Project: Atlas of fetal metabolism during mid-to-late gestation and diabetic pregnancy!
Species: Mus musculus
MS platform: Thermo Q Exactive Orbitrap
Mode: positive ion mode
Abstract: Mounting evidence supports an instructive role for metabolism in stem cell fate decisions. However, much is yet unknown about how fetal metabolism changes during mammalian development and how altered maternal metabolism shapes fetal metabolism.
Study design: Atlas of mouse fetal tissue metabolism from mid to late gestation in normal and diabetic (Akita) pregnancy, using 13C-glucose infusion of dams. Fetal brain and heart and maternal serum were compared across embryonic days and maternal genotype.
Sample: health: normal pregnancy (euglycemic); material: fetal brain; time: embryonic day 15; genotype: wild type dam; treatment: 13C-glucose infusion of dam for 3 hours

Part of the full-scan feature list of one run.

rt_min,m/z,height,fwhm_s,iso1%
7.85,148.0843,7.2e4,21,-
7.85,150.0467,6.7e4,18,-
7.85,85.0481,6.7e4,21,-
7.85,150.1155,6.0e4,27,-
7.90,84.0449,1.7e5,21,-
7.90,339.1068,1.7e5,21,-
7.90,156.0416,1.4e5,24,-
7.90,71.0728,7.5e4,15,-
7.90,425.0430,6.8e4,21,-
7.96,136.0506,1.5e5,10,-
7.96,339.1418,1.3e5,30,-
7.96,367.3206,1.1e5,21,-
7.96,514.1354,8.8e4,18,-
7.96,249.1076,8.8e4,21,-
7.96,103.0585,8.8e4,16,-
7.96,91.7837,7.3e4,12,-
7.96,154.0439,5.7e4,25,-
7.96,124.9966,5.7e4,18,-
8.01,184.0268,1.4e5,27,-
8.01,184.1176,1.4e5,30,-
8.01,184.0308,1.3e5,30,-
8.01,513.1378,1.3e5,33,-
8.01,264.0469,1.1e5,52,-
8.01,80.9733,1.0e5,12,-
8.01,353.1076,9.7e4,24,-
8.01,184.2043,8.2e4,18,-
8.01,184.1218,6.9e4,30,-
8.01,421.1102,6.5e4,21,-
8.01,345.1053,5.4e4,12,-
8.06,336.1396,1.4e5,15,-
8.06,86.0961,1.1e5,30,-
8.06,384.1139,8.2e4,25,-
8.06,164.0914,6.9e4,18,-
8.11,137.0546,2.1e5,21,-
8.11,246.0789,1.6e5,31,-
8.11,144.0653,1.5e5,31,-
8.11,222.0286,1.5e5,18,-
8.11,88.0397,1.3e5,21,-
8.11,428.1781,1.1e5,18,-
8.11,582.2092,1.1e5,18,-
8.11,198.0842,1.0e5,15,-
8.11,301.1264,7.2e4,12,-
8.16,279.1180,1.3e5,25,-
8.16,116.0343,1.2e5,18,-
8.16,359.1205,7.7e4,21,-
8.16,102.1280,7.3e4,18,-
8.16,177.0999,6.8e4,21,-
8.16,113.0711,6.6e4,24,-
8.16,119.0897,5.9e4,814,-
8.16,485.1283,4.3e4,12,-
8.21,184.0953,1.6e5,12,-
8.21,359.1471,5.6e4,25,-
8.21,387.1898,5.0e4,15,-
8.21,179.1131,4.2e4,15,-
8.21,402.1532,4.2e4,15,-
8.21,381.0780,3.1e4,12,-
8.21,173.0804,3.1e4,15,-
8.26,378.0689,2.0e5,18,-
8.26,511.0953,1.6e5,15,-
8.26,98.9842,1.5e5,15,-
8.26,302.0628,1.2e5,22,-
8.26,306.0574,1.1e5,15,-
8.26,360.1492,9.3e4,37,-
8.26,320.0730,5.3e4,15,-
8.26,250.0923,4.8e4,15,-
8.26,270.0997,4.7e4,15,-
8.26,176.0811,4.4e4,15,-
8.26,176.1277,4.2e4,19,-
8.26,140.0105,4.1e4,19,-
8.26,275.0517,3.8e4,15,-
8.26,560.0773,3.5e4,15,-
8.31,195.0026,2.2e5,15,-
8.31,282.1177,1.4e5,19,-
8.31,431.0717,1.3e5,19,-
8.31,131.0532,9.8e4,13,-
8.31,112.0507,9.0e4,19,-
8.31,359.0957,8.8e4,16,-
8.31,263.0490,8.2e4,31,-
8.31,345.0335,7.6e4,13,-
8.31,164.0552,6.3e4,25,-
8.31,310.1123,6.1e4,16,-
8.31,193.0574,5.8e4,16,-
8.31,187.0186,4.4e4,22,-
8.31,276.0836,4.0e4,16,-
8.31,342.2015,3.4e4,28,-
8.31,104.0996,2.8e4,13,-
8.31,380.1905,2.7e4,154,-
8.31,288.1181,2.1e4,28,-
8.36,212.0825,1.3e5,34,-
8.36,159.1124,7.0e4,50,-
8.36,306.0924,3.6e4,28,-
8.36,322.0364,3.4e4,19,-
8.36,284.0521,3.1e4,16,-
8.36,279.1276,2.6e4,16,-
8.36,442.1843,2.5e4,16,-
8.36,401.2466,2.1e4,133,-
8.42,205.0814,1.0e5,19,-
8.42,395.1081,1.0e5,19,-
8.42,508.1077,7.8e4,16,-
8.42,340.0268,7.0e4,28,-
8.42,260.0525,6.8e4,19,-
8.42,234.0244,6.6e4,16,-
8.42,347.0239,6.4e4,13,-
8.42,237.1956,3.2e4,610,-
8.42,213.0398,3.0e4,13,-
8.42,280.1021,2.7e4,22,-
8.42,332.1555,2.6e4,13,-
8.42,519.1253,1.9e4,13,-
8.47,611.0978,1.5e5,19,39
8.47,423.1295,1.3e5,13,-
8.47,450.0175,1.2e5,16,-
8.47,639.0711,8.9e4,13,-
8.47,630.0698,6.4e4,16,34
8.47,255.0639,6.0e4,19,-
8.47,172.0716,5.8e4,22,-
8.47,614.1073,5.7e4,16,-
8.47,519.1775,5.5e4,44,-
8.47,383.2165,4.4e4,198,-
8.47,422.0347,3.4e4,16,-
8.47,138.0548,3.3e4,19,-
8.47,630.1308,2.7e4,13,-
8.47,168.0653,2.6e4,35,-
8.47,97.0279,2.4e4,31,-
8.47,631.1335,2.4e4,13,-
8.47,162.0869,2.2e4,16,-
8.47,343.1231,2.1e4,16,-
8.47,151.0896,1.4e4,19,-
8.52,491.0315,1.2e5,19,31
8.52,615.1533,1.1e5,16,30
8.52,639.1230,8.7e4,19,-
8.52,180.0864,7.2e4,22,-
8.52,855.0643,7.2e4,13,-
8.52,212.0720,4.5e4,15,-
8.52,432.0491,4.4e4,19,-
8.52,212.1147,4.2e4,22,-
8.52,314.0390,3.4e4,13,-
8.52,257.0414,3.2e4,13,-
8.52,468.0149,2.8e4,19,-
8.52,349.0729,2.1e4,50,-
8.52,244.1902,1.9e4,124,-
8.57,190.1071,2.0e5,355,-
8.57,749.1061,1.5e5,15,28
8.57,262.1026,1.2e5,31,-
8.57,146.0268,1.1e5,25,-
8.57,152.0470,1.0e5,856,-
8.57,213.0938,9.8e4,81,-
8.57,188.1755,9.4e4,162,-
8.57,175.0823,6.3e4,19,-
8.57,890.1241,6.1e4,12,-
8.57,466.0610,5.6e4,15,-
8.57,506.0130,4.0e4,19,-
8.57,433.0523,3.7e4,19,-
8.57,591.0371,3.4e4,19,-
8.57,450.0040,2.9e4,16,-
8.57,197.0382,2.5e4,16,-
8.57,385.0583,2.4e4,25,-
8.57,272.0871,2.1e4,25,-
8.63,241.0483,2.1e5,19,-
8.63,142.0722,1.4e5,25,-
8.63,851.0922,1.1e5,16,24
8.63,235.0919,8.9e4,25,-
8.63,400.2432,8.8e4,370,-
8.63,245.0415,4.0e4,19,-
8.63,422.2234,4.0e4,19,-
8.63,156.0262,3.6e4,41,-
8.63,494.0803,3.4e4,12,-
8.63,156.0837,3.4e4,16,-
8.63,382.1334,3.1e4,28,-
8.63,262.0683,2.8e4,15,-
8.63,382.0672,2.6e4,16,-
8.63,607.0798,2.4e4,15,-
8.63,732.0517,2.3e4,12,51
8.63,217.0815,1.9e4,53,-
8.63,427.9356,1.8e4,15,-
8.63,270.1474,1.4e4,15,-
8.63,186.1486,1.3e4,25,-
8.68,110.0715,1.9e5,25,-
8.68,212.0601,1.9e5,85,-
8.68,212.1261,1.4e5,22,-
8.68,469.1049,6.2e4,19,-
8.68,156.0548,5.7e4,19,-
8.68,157.0737,5.6e4,38,-
8.68,250.0505,5.5e4,38,-
8.68,587.0658,4.7e4,16,-
8.68,156.1279,4.7e4,31,-
8.68,449.1091,3.4e4,25,-
8.68,179.9819,2.9e4,34,-
8.68,309.1648,2.6e4,12,-
8.68,282.9919,2.6e4,15,-
8.68,380.1572,2.5e4,25,-
8.68,559.1567,2.4e4,50,-
8.68,171.0875,2.3e4,47,-
8.68,245.0893,2.2e4,16,-
8.68,246.0485,1.9e4,16,-
8.68,214.0140,1.8e4,25,-
8.68,431.0903,1.7e4,16,-
8.68,283.1718,1.6e4,15,-
8.68,284.0415,1.5e4,15,-
8.68,279.1007,1.5e4,34,-
8.68,321.0009,1.0e4,16,-
